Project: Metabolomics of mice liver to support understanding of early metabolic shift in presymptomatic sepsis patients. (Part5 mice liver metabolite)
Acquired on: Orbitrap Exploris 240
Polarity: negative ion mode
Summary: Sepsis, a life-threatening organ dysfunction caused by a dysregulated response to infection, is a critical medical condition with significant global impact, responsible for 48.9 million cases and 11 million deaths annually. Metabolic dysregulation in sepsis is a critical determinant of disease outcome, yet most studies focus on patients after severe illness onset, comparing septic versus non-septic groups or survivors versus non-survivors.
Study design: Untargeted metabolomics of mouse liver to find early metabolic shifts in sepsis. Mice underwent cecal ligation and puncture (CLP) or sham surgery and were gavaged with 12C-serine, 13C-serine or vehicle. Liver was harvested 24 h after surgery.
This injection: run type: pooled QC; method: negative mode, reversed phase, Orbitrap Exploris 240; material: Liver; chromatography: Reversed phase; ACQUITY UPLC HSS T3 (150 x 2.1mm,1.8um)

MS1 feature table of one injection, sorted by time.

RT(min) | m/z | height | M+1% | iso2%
6.98 | 558.315 | 9.9e4 | - | -
6.98 | 626.302 | 9.7e4 | - | -
6.98 | 449.255 | 9.3e4 | - | -
6.98 | 548.287 | 8.8e4 | - | -
6.98 | 575.305 | 7.3e4 | - | -
6.98 | 391.199 | 6.7e4 | - | -
6.98 | 494.155 | 6.5e4 | - | -
6.98 | 498.222 | 5.8e4 | - | -
6.98 | 380.196 | 5.4e4 | - | -
6.99 | 334.178 | 1.4e5 | - | -
6.99 | 413.277 | 1.1e5 | 24 | -
6.99 | 213.113 | 7.2e4 | - | -
6.99 | 676.317 | 6.5e4 | - | -
6.99 | 540.304 | 6.3e4 | - | -
6.99 | 380.213 | 3.9e4 | - | -
7.00 | 358.198 | 2.8e5 | - | -
7.00 | 172.098 | 2.0e5 | - | -
7.00 | 378.217 | 1.2e5 | - | -
7.00 | 127.076 | 1.1e5 | - | -
7.00 | 318.192 | 1.1e5 | - | -
7.00 | 199.043 | 9.8e4 | - | -
7.00 | 405.236 | 7.9e4 | - | -
7.00 | 196.025 | 6.9e4 | - | -
7.00 | 163.040 | 6.2e4 | - | -
7.00 | 726.407 | 5.5e4 | - | -
7.00 | 590.245 | 5.3e4 | - | -
7.02 | 244.985 | 2.6e5 | - | -
7.02 | 415.235 | 1.5e5 | - | -
7.02 | 180.989 | 1.3e5 | - | -
7.02 | 468.283 | 1.1e5 | - | -
7.02 | 350.151 | 9.7e4 | - | -
7.02 | 103.040 | 7.6e4 | - | -
7.02 | 614.303 | 6.2e4 | - | -
7.02 | 529.228 | 5.5e4 | - | -
7.02 | 500.309 | 5.0e4 | - | -
7.02 | 536.286 | 3.9e4 | - | -
7.03 | 261.134 | 7.3e4 | - | -
7.03 | 559.292 | 6.3e4 | - | -
7.03 | 137.024 | 6.1e4 | - | -
7.04 | 229.108 | 6.7e4 | - | -
7.04 | 439.293 | 4.9e4 | - | -
7.05 | 670.361 | 3.0e5 | 33 | -
7.05 | 798.419 | 1.2e5 | - | -
7.05 | 157.087 | 7.7e4 | - | -
7.05 | 241.054 | 4.5e4 | - | -
7.06 | 557.331 | 2.2e5 | - | -
7.06 | 563.234 | 1.9e5 | - | -
7.06 | 624.323 | 1.7e5 | - | -
7.06 | 376.224 | 9.8e4 | 19 | -
7.06 | 573.326 | 7.3e4 | - | -
7.06 | 334.036 | 5.9e4 | - | -
7.06 | 556.335 | 5.2e4 | - | -
7.06 | 510.332 | 5.2e4 | - | -
7.06 | 195.874 | 4.6e4 | - | -
7.07 | 561.255 | 1.4e5 | 35 | -
7.07 | 485.217 | 1.1e5 | - | -
7.07 | 392.183 | 9.2e4 | - | -
7.07 | 449.241 | 9.2e4 | - | -
7.07 | 487.306 | 7.4e4 | - | -
7.07 | 514.325 | 7.0e4 | - | -
7.07 | 285.080 | 6.5e4 | - | -
7.07 | 344.219 | 6.0e4 | - | -
7.07 | 497.335 | 5.9e4 | - | -
7.07 | 217.108 | 5.0e4 | - | -
7.08 | 410.189 | 2.2e5 | 22 | 39
7.08 | 437.208 | 1.9e5 | 18 | -
7.08 | 364.188 | 1.7e5 | - | -
7.08 | 490.268 | 1.0e5 | - | -
7.08 | 182.989 | 8.2e4 | - | -
7.08 | 463.220 | 8.0e4 | - | -
7.08 | 433.195 | 7.3e4 | - | -
7.08 | 405.215 | 6.8e4 | - | -
7.08 | 510.257 | 6.6e4 | - | -
7.08 | 348.193 | 6.4e4 | - | -
7.08 | 493.267 | 6.2e4 | 20 | -
7.08 | 749.431 | 5.8e4 | - | -
7.08 | 461.244 | 5.5e4 | - | -
7.08 | 447.261 | 5.4e4 | - | -
7.09 | 672.231 | 2.6e5 | 33 | -
7.09 | 655.241 | 1.8e5 | - | -
7.09 | 230.986 | 1.3e5 | - | -
7.09 | 668.218 | 1.1e5 | - | -
7.09 | 255.088 | 8.5e4 | - | -
7.09 | 825.420 | 7.8e4 | 116 | -
7.10 | 378.204 | 6.9e4 | - | -
7.10 | 144.045 | 5.3e4 | - | -
7.11 | 261.134 | 2.8e5 | - | -
7.11 | 227.093 | 2.6e5 | - | -
7.11 | 471.266 | 2.1e5 | 30 | -
7.11 | 488.252 | 1.2e5 | 34 | -
7.11 | 585.258 | 1.1e5 | - | -
7.11 | 102.934 | 5.1e4 | - | -
7.11 | 754.402 | 4.6e4 | 71 | -
7.11 | 507.242 | 4.3e4 | - | -
7.13 | 408.196 | 7.9e4 | - | -
7.13 | 962.009 | 7.0e4 | 85 | -
7.13 | 200.129 | 5.3e4 | - | -
7.13 | 751.898 | 4.5e4 | - | -
7.14 | 541.285 | 6.3e4 | - | -
7.14 | 303.138 | 5.0e4 | - | -
7.14 | 253.145 | 4.8e4 | - | -
7.14 | 619.297 | 4.1e4 | - | -
7.15 | 443.288 | 9.7e4 | - | -
7.15 | 101.981 | 4.9e4 | - | -
7.15 | 213.015 | 4.7e4 | - | -
7.16 | 372.214 | 3.0e5 | 24 | -
7.16 | 486.207 | 1.5e5 | - | -
7.17 | 102.933 | 4.6e4 | - | -
7.17 | 343.140 | 4.2e4 | - | -
7.18 | 552.214 | 2.4e5 | 25 | -
7.18 | 666.207 | 2.0e5 | 28 | -
7.18 | 588.190 | 1.7e5 | - | -
7.18 | 485.223 | 1.4e5 | - | -
7.18 | 615.209 | 1.2e5 | - | -
7.18 | 415.237 | 1.2e5 | 27 | 57
7.18 | 407.206 | 1.0e5 | - | -
7.18 | 490.217 | 8.8e4 | - | -
7.18 | 598.219 | 8.7e4 | - | -
7.18 | 371.230 | 8.0e4 | - | -
7.18 | 195.103 | 7.8e4 | - | -
7.18 | 611.197 | 7.5e4 | - | -
7.18 | 434.226 | 7.0e4 | - | -
7.18 | 590.187 | 6.1e4 | - | -
7.18 | 151.113 | 5.8e4 | - | -
7.18 | 330.204 | 4.2e4 | - | -
7.19 | 398.191 | 7.8e4 | - | -
7.19 | 531.279 | 4.9e4 | - | -
7.19 | 861.976 | 4.7e4 | 45 | -
7.19 | 514.289 | 4.7e4 | - | -
7.20 | 192.993 | 1.5e5 | - | -
7.21 | 529.228 | 5.6e4 | - | -
7.21 | 375.166 | 3.9e4 | - | -
7.22 | 575.270 | 4.6e4 | - | -
7.24 | 406.198 | 2.7e5 | - | -
7.24 | 520.191 | 6.5e4 | - | -
7.24 | 230.986 | 4.9e4 | - | -
7.24 | 294.982 | 4.6e4 | - | -
7.25 | 183.005 | 1.4e5 | - | -
7.25 | 185.082 | 1.3e5 | - | -
7.25 | 167.108 | 1.0e5 | - | -
7.25 | 360.239 | 4.5e4 | - | -
7.26 | 249.032 | 9.6e4 | - | -
7.26 | 504.233 | 6.3e4 | - | -
7.26 | 798.369 | 5.3e4 | - | -
7.26 | 593.308 | 5.0e4 | - | -
7.27 | 299.935 | 2.7e5 | - | -
7.27 | 390.240 | 2.2e5 | 22 | -
7.27 | 301.931 | 1.2e5 | - | -
7.27 | 611.414 | 9.8e4 | - | -
7.27 | 247.963 | 5.6e4 | - | -
7.27 | 322.941 | 4.6e4 | - | -
7.27 | 281.010 | 4.1e4 | - | -
7.28 | 125.097 | 1.3e5 | - | -
7.28 | 332.020 | 1.0e5 | - | -
7.28 | 331.924 | 7.7e4 | - | -
7.28 | 287.023 | 7.4e4 | - | -
7.28 | 299.096 | 6.9e4 | - | -
7.28 | 276.994 | 4.7e4 | - | -
7.28 | 328.026 | 4.4e4 | - | -
7.28 | 321.991 | 4.1e4 | - | -
7.29 | 224.027 | 1.8e5 | - | -
7.29 | 329.927 | 1.7e5 | - | -
7.29 | 225.025 | 1.4e5 | - | -
7.29 | 482.056 | 1.2e5 | - | -
7.29 | 209.080 | 8.1e4 | - | -
7.29 | 242.038 | 6.1e4 | - | -
7.29 | 225.008 | 5.6e4 | - | -
7.29 | 287.044 | 5.4e4 | - | -
7.29 | 429.251 | 4.9e4 | - | -
7.29 | 243.124 | 4.8e4 | - | -
7.30 | 155.071 | 6.1e4 | - | -
7.30 | 102.934 | 5.3e4 | - | -
7.31 | 255.070 | 5.4e4 | - | -
7.32 | 348.051 | 1.0e5 | - | -
7.32 | 424.224 | 5.4e4 | - | -
7.32 | 338.023 | 5.2e4 | - | -
7.34 | 271.166 | 6.4e4 | - | -
7.34 | 275.150 | 4.3e4 | - | -
7.35 | 734.410 | 1.1e5 | - | -
7.35 | 145.087 | 8.0e4 | - | -
7.35 | 717.395 | 6.2e4 | - | -
7.35 | 759.877 | 4.4e4 | 103 | -
7.36 | 303.145 | 9.9e4 | - | -
7.37 | 214.145 | 2.8e5 | - | -
7.37 | 102.949 | 2.7e5 | - | -
7.37 | 231.124 | 2.5e5 | 15 | -
7.37 | 299.026 | 1.9e5 | - | -
7.37 | 300.026 | 4.5e4 | - | -
7.38 | 528.341 | 6.2e4 | - | -
7.39 | 501.159 | 3.0e5 | 25 | 38
7.39 | 511.187 | 2.8e5 | 26 | -
7.39 | 528.177 | 2.6e5 | 22 | -
7.39 | 371.255 | 1.2e5 | - | -
7.39 | 255.062 | 9.4e4 | - | -
7.39 | 524.165 | 8.4e4 | - | -
7.39 | 357.197 | 7.4e4 | - | -
7.39 | 199.097 | 5.0e4 | - | -
7.39 | 259.119 | 4.5e4 | - | -
7.40 | 102.949 | 2.7e5 | - | -
7.40 | 625.430 | 2.4e5 | 43 | -
